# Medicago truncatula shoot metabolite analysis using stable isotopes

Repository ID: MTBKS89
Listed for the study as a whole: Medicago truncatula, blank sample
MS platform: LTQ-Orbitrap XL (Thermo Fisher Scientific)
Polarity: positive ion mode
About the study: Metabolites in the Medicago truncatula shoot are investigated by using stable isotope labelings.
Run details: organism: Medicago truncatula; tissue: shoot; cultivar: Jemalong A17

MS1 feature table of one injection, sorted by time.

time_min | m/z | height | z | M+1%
24.31 | 187.045 | 1.8e5 | 2 | 20
24.31 | 314.083 | 1.7e5 | - | -
24.31 | 186.543 | 1.6e5 | 1 | 22
24.31 | 297.118 | 1.6e5 | - | -
24.31 | 1008.316 | 1.5e5 | - | -
24.31 | 186.041 | 1.5e5 | - | -
24.31 | 1007.313 | 1.4e5 | - | -
24.31 | 310.131 | 1.3e5 | - | -
24.31 | 309.128 | 1.2e5 | - | -
24.33 | 508.290 | 1.3e5 | - | -
24.33 | 507.286 | 1.3e5 | - | -
24.33 | 436.240 | 1.2e5 | - | -
24.33 | 1006.310 | 1.2e5 | - | -
24.36 | 945.195 | 5.1e5 | 1 | 53
24.47 | 102.034 | 3.2e5 | - | -
24.51 | 476.300 | 1.5e5 | - | -
24.51 | 477.303 | 1.3e5 | - | -
24.63 | 496.317 | 6.9e5 | 1 | 41
24.63 | 492.304 | 6.5e5 | - | -
24.63 | 491.300 | 4.3e5 | - | -
24.63 | 490.297 | 3.1e5 | - | -
24.63 | 498.262 | 2.6e5 | - | -
24.63 | 499.266 | 2.5e5 | - | -
24.63 | 185.182 | 2.4e5 | - | -
24.63 | 186.185 | 2.4e5 | - | -
24.63 | 500.269 | 2.3e5 | - | -
24.63 | 402.215 | 2.3e5 | - | -
24.63 | 403.219 | 2.2e5 | - | -
24.63 | 489.293 | 2.2e5 | - | -
24.63 | 501.272 | 1.9e5 | 1 | 45
24.63 | 497.259 | 1.8e5 | - | -
24.63 | 488.290 | 1.8e5 | - | -
24.63 | 187.189 | 1.7e5 | - | -
24.63 | 401.212 | 1.6e5 | - | -
24.63 | 404.222 | 1.5e5 | - | -
24.63 | 486.283 | 1.4e5 | - | -
24.63 | 184.179 | 1.4e5 | - | -
24.63 | 419.242 | 1.4e5 | - | -
24.63 | 204.196 | 1.3e5 | - | -
24.63 | 487.287 | 1.3e5 | - | -
24.63 | 496.256 | 1.3e5 | - | -
24.63 | 203.193 | 1.2e5 | - | -
24.63 | 484.277 | 1.2e5 | - | -
24.63 | 420.245 | 1.2e5 | - | -
24.63 | 483.273 | 1.2e5 | - | -
24.66 | 403.211 | 3.3e5 | - | -
24.66 | 402.208 | 3.3e5 | - | -
24.66 | 404.215 | 2.8e5 | 1 | 26
24.66 | 401.205 | 2.4e5 | - | -
24.66 | 973.466 | 2.0e5 | 1 | 57
24.66 | 396.188 | 1.4e5 | - | -
24.66 | 395.184 | 1.3e5 | - | -
24.66 | 1105.508 | 1.3e5 | 1 | 69
24.66 | 485.280 | 1.2e5 | - | -
24.66 | 397.191 | 1.2e5 | - | -
24.70 | 377.135 | 3.3e5 | 1 | 40
24.70 | 665.283 | 2.0e5 | 1 | 59
24.74 | 800.176 | 1.4e5 | 1 | 45
24.74 | 799.173 | 1.3e5 | - | -
24.78 | 301.205 | 4.4e5 | - | -
24.78 | 300.202 | 3.5e5 | - | -
24.78 | 302.209 | 3.2e5 | - | -
24.78 | 299.199 | 2.6e5 | - | -
24.78 | 289.165 | 2.5e5 | - | -
24.78 | 318.232 | 2.0e5 | - | -
24.78 | 317.229 | 1.6e5 | - | -
24.78 | 298.195 | 1.5e5 | - | -
24.78 | 306.192 | 1.4e5 | 1 | 26
24.78 | 323.187 | 1.4e5 | - | -
24.78 | 319.235 | 1.4e5 | - | -
24.78 | 322.184 | 1.3e5 | - | -
24.78 | 324.191 | 1.2e5 | - | -
24.78 | 303.212 | 1.2e5 | 1 | 17
24.78 | 265.184 | 1.2e5 | - | -
24.81 | 452.272 | 1.5e5 | - | -
24.81 | 451.269 | 1.4e5 | - | -
24.81 | 453.276 | 1.3e5 | - | -
24.89 | 647.272 | 1.6e5 | 1 | 59
24.89 | 567.306 | 1.3e5 | - | -
24.93 | 568.309 | 1.2e5 | - | -
24.97 | 1300.740 | 1.9e5 | 1 | 106
25.01 | 547.290 | 4.0e5 | - | -
25.01 | 548.293 | 3.7e5 | - | -
25.01 | 549.296 | 3.6e5 | - | -
25.01 | 546.286 | 3.4e5 | - | -
25.01 | 550.300 | 3.0e5 | - | -
25.01 | 545.283 | 3.0e5 | - | -
25.01 | 544.280 | 2.7e5 | - | -
25.01 | 543.276 | 2.4e5 | - | -
25.01 | 530.233 | 2.1e5 | - | -
25.01 | 542.273 | 2.1e5 | - | -
25.01 | 551.303 | 2.0e5 | 1 | 41
25.01 | 1434.789 | 2.0e5 | 1 | 136
25.01 | 736.370 | 2.0e5 | 2 | 120
25.01 | 540.266 | 1.9e5 | - | -
25.01 | 534.246 | 1.8e5 | - | -
25.01 | 537.256 | 1.8e5 | - | -
25.01 | 541.270 | 1.7e5 | - | -
25.05 | 529.229 | 2.3e5 | - | -
25.05 | 453.113 | 2.3e5 | 1 | 42
25.05 | 531.236 | 2.0e5 | - | -
25.05 | 532.239 | 1.9e5 | - | -
25.05 | 539.263 | 1.8e5 | - | -
25.05 | 535.249 | 1.6e5 | - | -
25.05 | 538.259 | 1.5e5 | - | -
25.05 | 533.243 | 1.5e5 | - | -
25.05 | 536.253 | 1.4e5 | - | -
25.05 | 452.110 | 1.3e5 | - | -
25.16 | 177.149 | 6.3e5 | 1 | 10
25.16 | 493.288 | 5.5e5 | - | -
25.16 | 488.271 | 4.4e5 | - | -
25.16 | 492.285 | 4.4e5 | - | -
25.16 | 491.281 | 3.4e5 | - | -
25.16 | 490.278 | 3.2e5 | - | -
25.16 | 480.275 | 3.1e5 | - | -
25.16 | 502.257 | 2.8e5 | - | -
25.16 | 489.275 | 2.7e5 | - | -
25.16 | 481.278 | 2.6e5 | - | -
25.16 | 479.272 | 2.5e5 | - | -
25.16 | 503.260 | 2.2e5 | 1 | 53
25.16 | 501.253 | 2.2e5 | - | -
25.16 | 478.268 | 1.6e5 | - | -
25.16 | 500.250 | 1.6e5 | - | -
25.16 | 477.265 | 1.4e5 | - | -
25.16 | 482.282 | 1.4e5 | - | -
25.16 | 499.247 | 1.2e5 | - | -
25.16 | 525.333 | 1.2e5 | - | -
25.26 | 568.310 | 6.8e5 | - | -
25.26 | 583.329 | 6.1e5 | - | -
25.26 | 567.306 | 6.0e5 | - | -
25.26 | 569.313 | 5.0e5 | 1 | 43
25.26 | 566.303 | 4.4e5 | - | -
25.26 | 417.235 | 4.3e5 | - | -
25.26 | 582.326 | 4.3e5 | - | -
25.26 | 416.231 | 3.8e5 | - | -
25.26 | 361.172 | 3.6e5 | - | -
25.26 | 360.168 | 3.4e5 | - | -
25.26 | 565.299 | 2.8e5 | - | -
25.26 | 418.238 | 2.7e5 | 1 | 10
25.26 | 581.323 | 2.4e5 | - | -
25.26 | 362.175 | 2.4e5 | - | -
25.26 | 415.228 | 2.4e5 | - | -
25.26 | 511.244 | 2.2e5 | - | -
25.26 | 512.247 | 2.2e5 | - | -
25.26 | 359.165 | 2.1e5 | - | -
25.26 | 590.291 | 2.0e5 | - | -
25.26 | 589.288 | 2.0e5 | - | -
25.26 | 513.250 | 1.8e5 | - | -
25.26 | 510.240 | 1.8e5 | - | -
25.26 | 1125.590 | 1.6e5 | - | -
25.26 | 580.319 | 1.6e5 | - | -
25.26 | 564.296 | 1.5e5 | - | -
25.26 | 343.161 | 1.4e5 | - | -
25.26 | 591.295 | 1.3e5 | 1 | 52
25.26 | 358.162 | 1.3e5 | - | -
25.26 | 414.224 | 1.3e5 | - | -
25.26 | 304.133 | 1.3e5 | - | -
25.26 | 303.632 | 1.3e5 | - | -
25.26 | 588.285 | 1.2e5 | - | -
25.26 | 303.130 | 1.2e5 | - | -
25.26 | 342.158 | 1.2e5 | - | -
25.30 | 1127.596 | 4.0e5 | 1 | 48
25.30 | 1126.593 | 3.2e5 | - | -
25.30 | 1296.726 | 1.3e5 | - | -
25.33 | 1267.562 | 5.8e5 | 1 | 62
25.33 | 1399.604 | 5.4e5 | 1 | 74
25.33 | 1416.630 | 3.9e5 | 1 | 77
25.33 | 1135.519 | 3.6e5 | 1 | 57
25.33 | 519.332 | 2.0e5 | - | -
25.37 | 496.247 | 1.8e5 | - | -
25.37 | 453.113 | 1.5e5 | - | -
25.40 | 464.231 | 6.8e5 | - | -
25.40 | 469.248 | 6.4e5 | - | -
25.40 | 468.245 | 6.2e5 | - | -
25.40 | 467.241 | 5.9e5 | - | -
25.40 | 463.228 | 5.3e5 | - | -
25.40 | 462.224 | 3.2e5 | - | -
25.40 | 497.250 | 2.0e5 | - | -
25.40 | 498.253 | 1.9e5 | - | -
25.40 | 1297.730 | 1.9e5 | 1 | 101
25.40 | 495.243 | 1.5e5 | - | -
25.40 | 669.847 | 1.5e5 | 2 | 124
25.40 | 461.221 | 1.5e5 | - | -
25.40 | 990.492 | 1.3e5 | 1 | 59
25.40 | 520.326 | 1.2e5 | - | -
25.40 | 491.291 | 1.2e5 | - | -
25.40 | 519.323 | 1.2e5 | - | -
25.40 | 256.609 | 1.2e5 | - | -
25.44 | 1299.736 | 2.9e5 | 1 | 120
25.51 | 736.871 | 2.0e5 | 2 | 123
25.51 | 1161.673 | 1.5e5 | 1 | 114
25.51 | 1160.670 | 1.3e5 | - | -
25.51 | 663.375 | 1.3e5 | - | -
25.51 | 1433.785 | 1.3e5 | 1 | 116
25.59 | 862.294 | 3.0e5 | 1 | 86
25.59 | 861.291 | 2.6e5 | - | -
25.59 | 860.287 | 2.5e5 | - | -
25.59 | 859.284 | 2.1e5 | - | -
25.59 | 858.281 | 1.7e5 | - | -
25.59 | 857.278 | 1.5e5 | - | -
